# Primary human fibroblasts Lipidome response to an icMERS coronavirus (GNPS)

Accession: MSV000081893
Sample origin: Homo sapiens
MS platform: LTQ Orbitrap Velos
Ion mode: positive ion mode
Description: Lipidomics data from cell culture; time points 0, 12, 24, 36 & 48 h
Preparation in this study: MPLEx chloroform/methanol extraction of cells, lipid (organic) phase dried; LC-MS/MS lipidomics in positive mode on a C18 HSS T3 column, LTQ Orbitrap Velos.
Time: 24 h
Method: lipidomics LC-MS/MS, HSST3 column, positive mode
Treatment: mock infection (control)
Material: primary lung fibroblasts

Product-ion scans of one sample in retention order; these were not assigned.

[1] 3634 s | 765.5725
pk 747.774 10 / pk 746.833 3 / pk 705.739 2 / pk 667.594 14 / pk 624.695 6 / pk 603.720 28 / pk 602.790 15 / pk 587.774 14 / pk 586.738 11 / pk 585.772 100 / pk 584.705 69 / pk 573.708 4 / pk 442.405 2 / pk 388.380 4 / pk 379.418 5 / pk 378.393 6 / pk 340.349 5 / pk 264.325 3 / pk 263.263 22 / pk 262.264 56 / pk 186.989 3 / pk 186.026 22 / pk 185.024 29 / pk 184.049 75

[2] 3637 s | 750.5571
pk 677.758 7 / pk 609.565 16 / pk 560.564 5 / pk 537.341 6 / pk 495.258 7 / pk 493.137 5 / pk 475.930 6 / pk 431.036 6 / pk 392.929 7 / pk 390.276 9 / pk 387.288 41 / pk 368.297 6 / pk 361.273 17 / pk 359.261 8 / pk 186.077 14 / pk 185.076 27 / pk 184.073 100 / pk 157.105 5 / pk 124.981 5 / pk 119.086 6 / pk 95.086 8

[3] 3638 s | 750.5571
pk 733.567 10 / pk 732.637 47 / pk 707.713 19 / pk 693.679 6 / pk 687.395 4 / pk 663.724 26 / pk 661.736 3 / pk 626.792 8 / pk 625.678 4 / pk 610.430 3 / pk 609.761 80 / pk 608.789 36 / pk 607.633 50 / pk 607.014 9 / pk 605.553 4 / pk 565.845 6 / pk 484.384 4 / pk 467.386 3 / pk 392.353 55 / pk 390.327 82 / pk 387.372 38 / pk 365.428 7 / pk 364.388 100 / pk 361.443 10 / pk 359.423 13 / pk 186.134 5 / pk 185.117 5 / pk 184.144 30

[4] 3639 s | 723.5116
pk 707.399 2 / pk 706.581 15 / pk 705.681 17 / pk 704.875 7 / pk 691.824 2 / pk 687.841 3 / pk 667.597 22 / pk 666.411 3 / pk 665.563 4 / pk 664.559 100 / pk 663.609 20 / pk 662.900 6 / pk 625.678 4 / pk 608.560 7 / pk 607.396 3 / pk 599.657 26 / pk 599.001 3 / pk 577.666 2 / pk 569.469 4 / pk 465.512 2 / pk 372.189 2 / pk 186.106 3 / pk 185.100 7 / pk 184.032 17

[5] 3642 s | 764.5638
pk 262.252 9 / pk 186.077 10 / pk 185.076 24 / pk 184.073 100 / pk 125.000 3

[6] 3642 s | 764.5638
pk 746.528 6 / pk 721.755 2 / pk 623.701 9 / pk 602.754 10 / pk 586.897 4 / pk 584.739 34 / pk 579.716 9 / pk 378.399 9 / pk 262.313 16 / pk 186.169 11 / pk 185.074 26 / pk 184.125 100

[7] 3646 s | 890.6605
pk 872.839 14 / pk 871.891 4 / pk 854.940 3 / pk 831.792 4 / pk 830.794 3 / pk 808.823 2 / pk 792.563 2 / pk 759.786 2 / pk 705.786 6 / pk 635.709 3 / pk 626.630 6 / pk 605.658 3 / pk 506.546 3 / pk 504.527 3 / pk 184.082 100

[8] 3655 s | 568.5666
pk 551.705 3 / pk 550.706 100 / pk 549.991 5 / pk 300.364 5 / pk 284.347 3

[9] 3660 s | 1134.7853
pk 1099.793 11 / pk 1079.245 9 / pk 1064.630 12 / pk 973.990 8 / pk 973.069 100 / pk 971.960 13 / pk 919.205 18 / pk 872.940 7 / pk 866.545 12 / pk 864.237 7 / pk 799.818 7 / pk 747.546 11 / pk 738.782 10 / pk 727.839 7 / pk 688.747 7 / pk 685.761 9 / pk 683.689 15 / pk 681.689 7 / pk 646.578 17 / pk 614.877 7 / pk 524.601 17 / pk 509.342 15 / pk 486.356 12 / pk 476.664 8 / pk 466.442 13 / pk 310.130 11 / pk 309.270 87 / pk 226.850 7

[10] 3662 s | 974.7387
pk 957.997 2 / pk 956.873 100 / pk 812.866 2 / pk 650.739 8 / pk 649.831 2 / pk 632.704 21 / pk 631.722 13 / pk 630.806 5 / pk 614.589 3

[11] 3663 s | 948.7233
pk 931.661 4 / pk 930.813 100 / pk 768.771 2 / pk 624.715 11 / pk 623.711 3 / pk 606.691 18 / pk 605.691 12 / pk 604.680 6

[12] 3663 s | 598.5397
pk 580.631 20 / pk 579.626 100 / pk 561.615 12 / pk 506.566 14 / pk 398.400 3 / pk 370.395 5 / pk 369.391 31 / pk 368.388 18 / pk 355.378 3 / pk 352.390 3 / pk 341.360 28 / pk 340.356 23 / pk 324.363 7 / pk 312.322 4 / pk 301.327 3 / pk 300.325 5 / pk 297.334 28 / pk 296.330 35 / pk 272.296 4 / pk 269.303 25 / pk 268.300 32 / pk 264.268 85 / pk 250.252 25 / pk 123.115 3 / pk 109.101 5 / pk 107.086 4 / pk 97.101 4 / pk 95.086 5

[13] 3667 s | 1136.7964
pk 1119.092 62 / pk 1106.232 44 / pk 1104.749 16 / pk 1097.806 20 / pk 1091.068 50 / pk 1084.651 25 / pk 1083.513 46 / pk 1076.990 14 / pk 1025.018 17 / pk 1010.075 15 / pk 975.014 26 / pk 952.622 17 / pk 932.146 16 / pk 829.706 14 / pk 826.732 30 / pk 812.878 28 / pk 787.789 35 / pk 726.726 25 / pk 669.715 16 / pk 632.793 47 / pk 627.852 18 / pk 618.782 32 / pk 606.939 15 / pk 602.514 19 / pk 534.378 26 / pk 528.541 25 / pk 470.935 21 / pk 309.375 100

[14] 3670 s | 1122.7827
pk 1114.736 14 / pk 1105.165 100 / pk 1087.375 16 / pk 1078.329 18 / pk 1075.217 16 / pk 968.889 35 / pk 946.402 15 / pk 866.879 15 / pk 852.974 17 / pk 786.616 16 / pk 770.634 16 / pk 758.899 17 / pk 738.761 21 / pk 665.614 17 / pk 616.448 19 / pk 584.374 17 / pk 535.187 14 / pk 518.231 17 / pk 517.495 33 / pk 516.557 31 / pk 512.505 19 / pk 498.490 25 / pk 496.459 15 / pk 495.799 12 / pk 440.911 14 / pk 339.264 28 / pk 283.349 16 / pk 271.231 16

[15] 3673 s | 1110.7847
pk 1093.046 100 / pk 1078.821 37 / pk 1075.972 28 / pk 1050.347 37 / pk 1013.206 25 / pk 1010.137 48 / pk 999.065 23 / pk 985.214 23 / pk 978.021 28 / pk 968.755 29 / pk 964.647 29 / pk 941.998 43 / pk 920.462 39 / pk 912.221 27 / pk 826.960 24 / pk 745.595 29 / pk 741.747 25 / pk 653.045 33 / pk 624.896 45 / pk 550.253 31 / pk 538.433 26 / pk 508.250 23 / pk 506.381 51 / pk 500.504 23 / pk 498.603 47 / pk 486.478 39 / pk 446.404 25 / pk 387.370 56

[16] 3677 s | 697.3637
pk 680.281 100 / pk 678.847 9 / pk 641.684 5 / pk 599.703 2 / pk 566.768 4 / pk 340.049 28 / pk 324.156 4 / pk 323.352 100 / pk 305.351 19

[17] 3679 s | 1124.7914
pk 1108.036 37 / pk 1107.160 100 / pk 1093.002 54 / pk 1088.919 20 / pk 1086.836 18 / pk 1081.552 26 / pk 1080.048 16 / pk 1068.830 34 / pk 1066.451 51 / pk 1064.944 65 / pk 1063.153 19 / pk 1051.104 39 / pk 1020.908 15 / pk 985.803 18 / pk 914.224 26 / pk 898.303 17 / pk 842.793 24 / pk 836.952 25 / pk 810.923 16 / pk 804.782 17 / pk 781.701 17 / pk 573.533 22 / pk 504.507 20 / pk 498.535 22 / pk 495.431 21 / pk 370.179 20 / pk 351.258 19 / pk 275.335 24

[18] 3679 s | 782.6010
pk 619.565 2 / pk 599.498 7 / pk 577.516 6 / pk 394.298 5 / pk 393.295 10 / pk 392.291 6 / pk 391.311 32 / pk 390.308 48 / pk 389.305 24 / pk 296.322 3 / pk 295.318 8 / pk 294.315 6 / pk 264.268 7 / pk 184.073 100 / pk 164.008 3 / pk 146.981 15 / pk 135.117 4 / pk 133.101 3 / pk 125.000 3 / pk 121.101 6 / pk 119.085 4 / pk 109.101 4 / pk 107.085 4 / pk 105.070 4 / pk 95.085 7 / pk 93.070 5 / pk 91.054 3

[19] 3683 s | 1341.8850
pk 1341.881 100 / pk 1324.054 63 / pk 1316.767 23 / pk 1310.205 32 / pk 1307.078 43 / pk 1294.401 22 / pk 1290.963 60 / pk 1287.998 25 / pk 1281.982 63 / pk 1251.921 35 / pk 1200.173 48 / pk 1198.662 23 / pk 1139.286 47 / pk 1086.145 46 / pk 1084.686 23 / pk 1057.864 32 / pk 1051.131 50 / pk 1043.069 35 / pk 1041.374 53 / pk 1033.132 25 / pk 974.300 22 / pk 827.728 23 / pk 782.094 28 / pk 758.818 38 / pk 617.758 21 / pk 482.533 27 / pk 378.214 28 / pk 361.237 36

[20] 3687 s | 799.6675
pk 781.740 25 / pk 740.618 4 / pk 658.710 38 / pk 657.852 4 / pk 184.894 4 / pk 184.026 100

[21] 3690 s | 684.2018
pk 489.055 3 / pk 475.003 7 / pk 429.088 40 / pk 418.995 8 / pk 415.036 3 / pk 400.984 11 / pk 359.028 100 / pk 355.070 60 / pk 341.017 53 / pk 299.061 18 / pk 295.103 3 / pk 285.009 21 / pk 281.051 11 / pk 266.998 3 / pk 239.094 22 / pk 225.043 29 / pk 223.063 6 / pk 221.084 34 / pk 207.032 2 / pk 167.055 8 / pk 149.045 29

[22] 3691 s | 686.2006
pk 431.086 47 / pk 430.088 18 / pk 429.088 21 / pk 402.983 10 / pk 361.025 100 / pk 360.028 52 / pk 359.028 88 / pk 357.067 56 / pk 356.070 35 / pk 355.069 51 / pk 343.015 50 / pk 342.017 26 / pk 341.017 46 / pk 301.058 13 / pk 299.061 21 / pk 287.006 15 / pk 286.009 11 / pk 285.009 23 / pk 281.050 13 / pk 239.094 31 / pk 227.038 14 / pk 226.043 11 / pk 225.043 43 / pk 223.078 16 / pk 222.084 12 / pk 221.084 47 / pk 167.055 14 / pk 149.045 53

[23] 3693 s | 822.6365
pk 804.889 3 / pk 763.738 29 / pk 762.750 14 / pk 681.725 60 / pk 639.670 3 / pk 554.489 3 / pk 184.805 5 / pk 184.046 100

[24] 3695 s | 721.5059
pk 704.762 3 / pk 703.793 13 / pk 702.747 8 / pk 665.814 3 / pk 663.710 3 / pk 661.726 3 / pk 606.634 2 / pk 580.712 8 / pk 579.846 11 / pk 482.499 4 / pk 409.788 2 / pk 185.035 6 / pk 184.059 100

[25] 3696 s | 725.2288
pk 708.675 5 / pk 707.783 32 / pk 706.836 36 / pk 689.664 7 / pk 682.646 6 / pk 681.672 5 / pk 679.995 3 / pk 669.690 13 / pk 668.389 9 / pk 666.637 14 / pk 665.663 8 / pk 664.688 6 / pk 650.687 3 / pk 627.738 10 / pk 625.437 2 / pk 608.851 10 / pk 601.655 10 / pk 600.854 6 / pk 594.762 6 / pk 593.813 3 / pk 583.805 3 / pk 579.756 3 / pk 453.481 2 / pk 451.521 2 / pk 365.421 13 / pk 364.313 100 / pk 362.397 6 / pk 361.345 27

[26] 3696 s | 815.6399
pk 797.787 16 / pk 630.652 12 / pk 186.078 4 / pk 185.059 18 / pk 184.060 100

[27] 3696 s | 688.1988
pk 363.023 38 / pk 362.025 41 / pk 361.025 100 / pk 360.028 36 / pk 359.028 35 / pk 357.067 24 / pk 345.014 16 / pk 344.015 21 / pk 343.014 45 / pk 342.017 18 / pk 341.016 17 / pk 301.058 25 / pk 299.061 14 / pk 287.006 38 / pk 286.010 16 / pk 285.009 24 / pk 241.091 18 / pk 239.094 20 / pk 227.038 32 / pk 226.042 16 / pk 225.042 42 / pk 223.079 27 / pk 222.084 14 / pk 221.084 33 / pk 167.055 24 / pk 151.041 31 / pk 150.043 14 / pk 149.044 66

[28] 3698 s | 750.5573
pk 626.584 22 / pk 446.188 2 / pk 392.287 3 / pk 390.277 3 / pk 387.288 32 / pk 364.260 10 / pk 361.272 12 / pk 359.256 4 / pk 294.314 2 / pk 266.286 3 / pk 203.181 2 / pk 186.077 12 / pk 185.077 25 / pk 184.073 100 / pk 147.117 3 / pk 146.982 5 / pk 145.100 2 / pk 135.116 4 / pk 131.085 2 / pk 121.101 4 / pk 119.085 3 / pk 117.070 3 / pk 109.101 3 / pk 107.085 3 / pk 105.070 3 / pk 95.086 4 / pk 93.070 3 / pk 91.054 3

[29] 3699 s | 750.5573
pk 733.775 10 / pk 732.713 48 / pk 731.917 6 / pk 718.810 3 / pk 707.726 6 / pk 694.720 7 / pk 692.822 5 / pk 690.710 5 / pk 689.828 3 / pk 663.647 8 / pk 649.838 3 / pk 626.786 50 / pk 625.761 3 / pk 609.677 38 / pk 608.703 4 / pk 607.746 5 / pk 565.734 7 / pk 392.326 25 / pk 390.928 4 / pk 390.304 66 / pk 387.340 45 / pk 365.293 10 / pk 364.318 100 / pk 361.352 15 / pk 359.358 7 / pk 186.142 4 / pk 185.106 12 / pk 184.047 30

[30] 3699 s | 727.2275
pk 710.732 14 / pk 709.832 85 / pk 708.711 57 / pk 695.832 12 / pk 694.743 10 / pk 684.656 61 / pk 683.635 100 / pk 670.746 16 / pk 669.785 20 / pk 668.746 20 / pk 667.702 17 / pk 629.542 10 / pk 609.943 26 / pk 602.790 12 / pk 596.868 54 / pk 595.807 35 / pk 594.970 13 / pk 586.635 22 / pk 585.740 25 / pk 564.704 13 / pk 524.628 12 / pk 453.448 14 / pk 414.376 33 / pk 390.478 14 / pk 388.368 11 / pk 365.380 19 / pk 364.351 30 / pk 363.417 10

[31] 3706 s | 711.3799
pk 694.283 77 / pk 693.014 17 / pk 692.162 3 / pk 666.642 2 / pk 665.574 4 / pk 655.607 6 / pk 613.689 2 / pk 612.657 6 / pk 591.632 3 / pk 590.657 6 / pk 587.637 3 / pk 586.741 5 / pk 580.848 6 / pk 441.248 2 / pk 426.729 2 / pk 342.424 5 / pk 340.055 24 / pk 337.377 100 / pk 319.336 20

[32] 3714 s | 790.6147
pk 186.077 11 / pk 185.076 24 / pk 184.073 100 / pk 124.999 3

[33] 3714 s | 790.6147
pk 772.860 6 / pk 605.709 100 / pk 186.097 7 / pk 185.083 19 / pk 184.074 63

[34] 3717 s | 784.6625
pk 767.940 2 / pk 766.760 100 / pk 725.560 14 / pk 643.763 24 / pk 642.753 4 / pk 622.646 5 / pk 604.695 13 / pk 309.260 6 / pk 184.021 12

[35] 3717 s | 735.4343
pk 718.320 57 / pk 716.937 11 / pk 594.744 5 / pk 593.683 19 / pk 592.652 3 / pk 591.704 2 / pk 550.682 2 / pk 396.487 2 / pk 394.391 4 / pk 393.311 2 / pk 379.415 100 / pk 361.389 33 / pk 322.000 24 / pk 184.974 7 / pk 184.032 96

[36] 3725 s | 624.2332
pk 370.122 12 / pk 369.120 8 / pk 360.029 4 / pk 359.027 3 / pk 356.070 8 / pk 355.070 5 / pk 314.114 6 / pk 313.113 7 / pk 300.062 26 / pk 299.061 34 / pk 296.104 30 / pk 295.102 39 / pk 282.051 16 / pk 281.051 19 / pk 240.095 32 / pk 239.094 63 / pk 227.021 4 / pk 226.042 39 / pk 225.042 89 / pk 222.084 46 / pk 221.084 100 / pk 209.011 4 / pk 207.031 7 / pk 168.055 3 / pk 167.055 19 / pk 150.043 11 / pk 149.045 62 / pk 147.066 3

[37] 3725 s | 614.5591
pk 596.574 10 / pk 595.619 6 / pk 469.517 11 / pk 468.513 3 / pk 441.448 4 / pk 413.419 3 / pk 359.067 4 / pk 358.067 2 / pk 357.068 6 / pk 325.367 2 / pk 324.356 2 / pk 282.278 3 / pk 280.263 9 / pk 268.263 8 / pk 266.276 8 / pk 266.249 5 / pk 265.271 27 / pk 264.268 100 / pk 262.252 42 / pk 250.252 46 / pk 248.237 15 / pk 238.253 4 / pk 236.236 3 / pk 146.153 4 / pk 133.086 4 / pk 123.117 4 / pk 109.101 3 / pk 95.086 4

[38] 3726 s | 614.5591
pk 597.660 39 / pk 596.736 100 / pk 595.735 37 / pk 584.702 9 / pk 579.684 34 / pk 578.684 5 / pk 567.768 4 / pk 556.608 3 / pk 553.784 2 / pk 539.742 3 / pk 511.708 2 / pk 415.345 5 / pk 378.448 3 / pk 359.159 4 / pk 358.185 4 / pk 357.146 8 / pk 341.358 12 / pk 340.341 11 / pk 339.381 5 / pk 315.372 9 / pk 314.352 13 / pk 313.337 9 / pk 266.287 8 / pk 265.286 17 / pk 264.294 47 / pk 262.290 11 / pk 250.265 8 / pk 248.202 4

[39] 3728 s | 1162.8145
pk 1145.069 100 / pk 1131.081 48 / pk 1127.232 30 / pk 1105.105 15 / pk 1089.209 18 / pk 1075.303 16 / pk 1046.959 19 / pk 1031.826 15 / pk 1021.999 20 / pk 1005.032 12 / pk 1001.093 82 / pk 999.875 27 / pk 973.151 14 / pk 955.946 17 / pk 939.378 14 / pk 935.827 18 / pk 852.743 13 / pk 831.014 15 / pk 825.774 21 / pk 780.788 14 / pk 778.466 12 / pk 677.006 14 / pk 640.845 17 / pk 633.696 20 / pk 602.406 24 / pk 554.565 15 / pk 527.711 19 / pk 510.034 13

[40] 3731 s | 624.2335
pk 369.121 9 / pk 359.029 5 / pk 355.069 9 / pk 341.016 2 / pk 313.113 6 / pk 299.061 40 / pk 295.103 34 / pk 285.009 2 / pk 281.051 24 / pk 239.094 62 / pk 227.021 4 / pk 225.042 92 / pk 221.084 100 / pk 209.011 4 / pk 207.032 6 / pk 167.055 14 / pk 149.045 53 / pk 147.065 3

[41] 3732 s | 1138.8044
pk 1121.024 98 / pk 1107.211 100 / pk 1103.234 50 / pk 1084.441 42 / pk 1080.065 30 / pk 1079.087 79 / pk 984.605 63 / pk 981.002 29 / pk 937.318 82 / pk 935.110 32 / pk 919.946 51 / pk 865.819 36 / pk 795.868 71 / pk 795.024 50 / pk 749.715 27 / pk 702.055 40 / pk 694.624 35 / pk 645.592 64 / pk 609.797 48 / pk 580.799 64 / pk 558.458 34 / pk 546.446 77 / pk 536.381 29 / pk 535.063 68 / pk 532.631 59 / pk 508.542 36 / pk 447.819 33 / pk 398.698 30

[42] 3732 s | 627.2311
pk 571.424 14 / pk 302.058 15 / pk 301.058 30 / pk 300.062 25 / pk 299.061 25 / pk 298.100 11 / pk 297.100 18 / pk 296.103 23 / pk 295.102 17 / pk 283.047 18 / pk 282.052 14 / pk 281.051 12 / pk 242.092 19 / pk 241.091 34 / pk 240.095 43 / pk 239.094 51 / pk 228.040 16 / pk 227.039 58 / pk 226.042 64 / pk 225.042 94 / pk 224.081 14 / pk 223.080 62 / pk 222.084 59 / pk 221.084 100 / pk 167.055 21 / pk 151.041 22 / pk 150.043 15 / pk 149.044 89

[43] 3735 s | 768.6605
pk 590.614 3 / pk 341.360 3 / pk 340.356 2 / pk 284.285 4 / pk 283.282 12 / pk 282.279 12 / pk 266.274 27 / pk 265.271 97 / pk 264.268 100 / pk 254.275 4 / pk 253.271 13 / pk 252.268 15 / pk 237.240 4 / pk 236.237 5 / pk 184.073 11 / pk 95.085 3

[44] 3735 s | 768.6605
pk 750.743 3 / pk 725.585 4 / pk 709.579 7 / pk 627.657 9 / pk 606.685 25 / pk 605.714 29 / pk 604.713 7 / pk 590.719 14 / pk 589.720 17 / pk 588.718 93 / pk 587.752 100 / pk 586.691 26 / pk 576.763 4 / pk 575.701 4 / pk 341.378 3 / pk 340.396 3 / pk 266.257 9 / pk 265.265 41 / pk 264.273 50 / pk 236.228 2

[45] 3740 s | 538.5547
pk 520.594 11 / pk 520.530 9 / pk 417.034 17 / pk 370.405 6 / pk 366.409 82 / pk 361.025 6 / pk 346.974 10 / pk 338.378 6 / pk 323.330 7 / pk 301.058 30 / pk 300.062 10 / pk 299.061 26 / pk 283.282 14 / pk 283.048 17 / pk 282.279 18 / pk 282.051 7 / pk 281.051 15 / pk 270.316 6 / pk 267.268 96 / pk 242.284 10 / pk 239.236 100 / pk 183.174 11 / pk 167.055 7 / pk 151.041 10 / pk 149.045 27 / pk 123.117 6 / pk 109.101 10 / pk 95.086 11

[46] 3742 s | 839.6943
pk 821.809 43 / pk 792.710 4 / pk 780.718 4 / pk 762.715 2 / pk 727.794 2 / pk 700.839 3 / pk 699.824 4 / pk 698.745 6 / pk 654.664 23 / pk 653.733 3 / pk 469.573 31 / pk 184.811 5 / pk 184.009 100

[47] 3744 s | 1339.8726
pk 1322.200 100 / pk 1321.322 28 / pk 1308.518 82 / pk 1306.313 30 / pk 1296.250 20 / pk 1293.345 27 / pk 1280.183 63 / pk 1242.567 26 / pk 1198.404 28 / pk 1151.191 45 / pk 1103.141 26 / pk 1098.969 26 / pk 1055.785 54 / pk 1015.037 17 / pk 1001.975 19 / pk 971.716 24 / pk 907.703 28 / pk 876.125 19 / pk 757.430 23 / pk 690.596 24 / pk 678.194 21 / pk 671.576 21 / pk 648.737 26 / pk 646.786 19 / pk 633.584 18 / pk 632.043 32 / pk 628.708 21 / pk 424.757 19

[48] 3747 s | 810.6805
pk 751.585 7 / pk 627.590 17 / pk 626.583 2 / pk 605.547 3 / pk 184.073 100 / pk 146.982 11 / pk 125.000 2

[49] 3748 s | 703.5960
pk 686.760 13 / pk 685.747 84 / pk 684.813 19 / pk 671.818 4 / pk 667.823 6 / pk 657.751 3 / pk 647.498 21 / pk 645.705 6 / pk 643.730 7 / pk 642.784 2 / pk 591.471 2 / pk 562.679 3 / pk 504.502 3 / pk 476.709 2 / pk 441.305 3 / pk 393.309 2 / pk 392.396 5 / pk 391.428 5 / pk 390.427 5 / pk 365.277 42 / pk 364.268 48 / pk 340.381 11 / pk 339.319 11 / pk 184.012 100

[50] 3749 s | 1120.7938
pk 958.912 79 / pk 957.946 18 / pk 956.940 5 / pk 796.828 26 / pk 795.896 12 / pk 794.834 5 / pk 634.756 100 / pk 633.778 87 / pk 632.783 46 / pk 618.775 12 / pk 617.742 11 / pk 616.751 68 / pk 615.774 62 / pk 614.775 33 / pk 604.760 3 / pk 603.789 4 / pk 602.856 2 / pk 369.457 4 / pk 368.436 4 / pk 266.269 7 / pk 265.274 28 / pk 264.289 41

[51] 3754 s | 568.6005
pk 551.701 17 / pk 550.719 48 / pk 549.812 11 / pk 522.733 7 / pk 345.288 10 / pk 301.324 8 / pk 300.354 100 / pk 296.366 17 / pk 268.296 32 / pk 267.286 25
